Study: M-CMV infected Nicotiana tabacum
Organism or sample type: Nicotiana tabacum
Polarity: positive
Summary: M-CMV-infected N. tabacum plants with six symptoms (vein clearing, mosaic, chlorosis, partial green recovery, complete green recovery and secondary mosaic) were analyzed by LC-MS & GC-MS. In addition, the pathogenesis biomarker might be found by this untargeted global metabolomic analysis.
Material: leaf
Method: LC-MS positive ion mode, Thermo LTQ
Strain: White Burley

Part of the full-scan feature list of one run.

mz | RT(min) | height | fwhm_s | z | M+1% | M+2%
379.3 | 4.47 | 3.6e4 | 3 | - | - | -
329.3 | 4.47 | 3.0e4 | 3 | - | - | -
563.6 | 4.47 | 1.2e4 | 4 | - | - | -
483.4 | 4.47 | 1.1e4 | 4 | - | - | -
641.6 | 4.47 | 3.5e4 | 2 | 1 | 46 | -
346.2 | 4.47 | 2.1e4 | 2 | - | - | -
589.5 | 4.47 | 1.7e4 | 2 | - | - | -
330.3 | 4.47 | 1.5e4 | 3 | - | - | -
499.7 | 4.47 | 1.4e4 | 3 | - | - | -
952.5 | 4.47 | 1.4e4 | 6 | - | - | -
500.5 | 4.47 | 1.1e4 | 9 | - | - | -
578.3 | 4.47 | 1.0e4 | 3 | - | - | -
976.6 | 4.48 | 5.8e4 | 2 | 1 | 73 | 28
953.9 | 4.48 | 4.4e4 | 3 | - | - | -
525.5 | 4.48 | 3.4e4 | 4 | - | - | -
433.4 | 4.48 | 3.4e4 | 2 | - | - | -
488.6 | 4.48 | 2.3e4 | 2 | - | - | -
383.6 | 4.48 | 1.9e4 | 3 | - | - | -
636.3 | 4.48 | 1.7e4 | 3 | - | - | -
411.3 | 4.48 | 1.4e4 | 4 | 1 | 38 | -
554.2 | 4.48 | 1.2e4 | 2 | - | - | -
999.6 | 4.48 | 1.1e4 | 2 | - | - | -
427.5 | 4.48 | 1.1e4 | 6 | - | - | -
117.1 | 4.48 | 1.0e4 | 30 | - | - | -
389.3 | 4.49 | 5.6e4 | 2 | 1 | 32 | -
953.7 | 4.49 | 2.6e4 | 3 | - | - | -
328.3 | 4.49 | 1.8e4 | 3 | - | - | -
489.4 | 4.49 | 1.8e4 | 2 | - | - | -
487.3 | 4.49 | 1.2e4 | 2 | - | - | -
598.3 | 4.50 | 4.6e4 | 2 | 1 | 28 | 18
603.6 | 4.50 | 3.7e4 | 2 | 1 | 35 | 19
258.2 | 4.50 | 2.6e4 | 2 | - | - | -
638.5 | 4.50 | 2.4e4 | 2 | 1 | 43 | 29
637.5 | 4.50 | 2.1e4 | 3 | - | - | -
356.2 | 4.50 | 2.0e4 | 2 | - | - | -
457.4 | 4.50 | 1.5e4 | 7 | - | - | -
626.5 | 4.50 | 1.5e4 | 3 | - | - | -
480.5 | 4.50 | 1.4e4 | 2 | - | - | -
321.3 | 4.50 | 1.4e4 | 4 | - | - | -
813.5 | 4.50 | 1.3e4 | 8 | - | - | -
465.4 | 4.50 | 1.1e4 | 8 | - | - | -
627.5 | 4.50 | 1.1e4 | 3 | - | - | -
669.5 | 4.50 | 1.1e4 | 11 | - | - | -
597.5 | 4.50 | 1.0e4 | 3 | - | - | -
361.4 | 4.50 | 2.7e4 | 3 | - | - | -
263.2 | 4.50 | 1.6e4 | 3 | - | - | -
353.4 | 4.50 | 1.6e4 | 6 | - | - | -
103.1 | 4.50 | 1.5e4 | 39 | - | - | -
685.3 | 4.50 | 1.4e4 | 3 | - | - | -
308.4 | 4.50 | 1.2e4 | 6 | - | - | -
362.4 | 4.50 | 1.1e4 | 3 | - | - | -
259.2 | 4.50 | 1.1e4 | 7 | - | - | -
348.3 | 4.51 | 2.8e4 | 3 | 1 | 29 | -
546.5 | 4.51 | 2.3e4 | 4 | - | - | -
90.1 | 4.51 | 2.2e4 | 45 | - | - | -
291.2 | 4.51 | 2.0e4 | 3 | - | - | -
385.3 | 4.51 | 1.9e4 | 4 | - | - | -
380.3 | 4.51 | 1.7e4 | 6 | - | - | -
684.2 | 4.51 | 1.6e4 | 3 | - | - | -
466.4 | 4.51 | 1.5e4 | 5 | - | - | -
323.2 | 4.51 | 1.4e4 | 4 | - | - | -
273.3 | 4.51 | 1.4e4 | 8 | - | - | -
438.4 | 4.51 | 1.4e4 | 8 | - | - | -
835.6 | 4.51 | 1.3e4 | 5 | - | - | -
92.2 | 4.51 | 1.2e4 | 7 | - | - | -
506.5 | 4.51 | 1.2e4 | 8 | - | - | -
614.4 | 4.51 | 1.1e4 | 3 | - | - | -
347.3 | 4.52 | 6.1e4 | 2 | - | - | -
325.4 | 4.52 | 4.7e4 | 2 | - | - | -
105.9 | 4.52 | 3.5e4 | 29 | - | - | -
893.5 | 4.52 | 2.4e4 | 3 | 1 | 52 | -
524.4 | 4.53 | 2.9e4 | 3 | - | - | -
399.4 | 4.53 | 3.9e4 | 2 | - | - | -
393.5 | 4.53 | 3.8e4 | 6 | - | - | -
388.2 | 4.53 | 1.9e4 | 4 | - | - | -
220.1 | 4.53 | 1.7e4 | 3 | - | - | -
212.1 | 4.53 | 1.7e4 | 4 | - | - | -
854.6 | 4.53 | 1.1e4 | 6 | - | - | -
574.4 | 4.54 | 2.3e4 | 3 | 1 | 48 | -
685.5 | 4.54 | 1.4e4 | 4 | - | - | -
758.4 | 4.54 | 1.3e4 | 2 | - | - | -
221.2 | 4.54 | 1.1e4 | 16 | - | - | -
424.3 | 4.54 | 1.0e4 | 6 | - | - | -
425.4 | 4.55 | 3.9e4 | 3 | 1 | 38 | -
402.5 | 4.55 | 2.9e4 | 2 | - | - | -
252.2 | 4.55 | 2.3e4 | 3 | - | - | -
579.5 | 4.55 | 2.0e4 | 2 | - | - | -
297.3 | 4.55 | 1.2e4 | 6 | - | - | -
681.4 | 4.55 | 1.2e4 | 5 | - | - | -
671.3 | 4.55 | 1.1e4 | 2 | - | - | -
821.4 | 4.56 | 3.1e4 | 2 | - | - | -
420.4 | 4.56 | 2.0e4 | 3 | - | - | -
357.3 | 4.56 | 2.0e4 | 3 | - | - | -
970.4 | 4.56 | 1.2e4 | 2 | - | - | -
845.7 | 4.56 | 3.7e4 | 2 | 1 | 63 | 25
286.4 | 4.56 | 2.9e4 | 6 | - | - | -
843.6 | 4.56 | 1.9e4 | 2 | - | - | -
852.5 | 4.56 | 1.4e4 | 4 | 1 | 60 | -
443.3 | 4.56 | 1.3e4 | 2 | - | - | -
930.3 | 4.56 | 1.2e4 | 3 | - | - | -
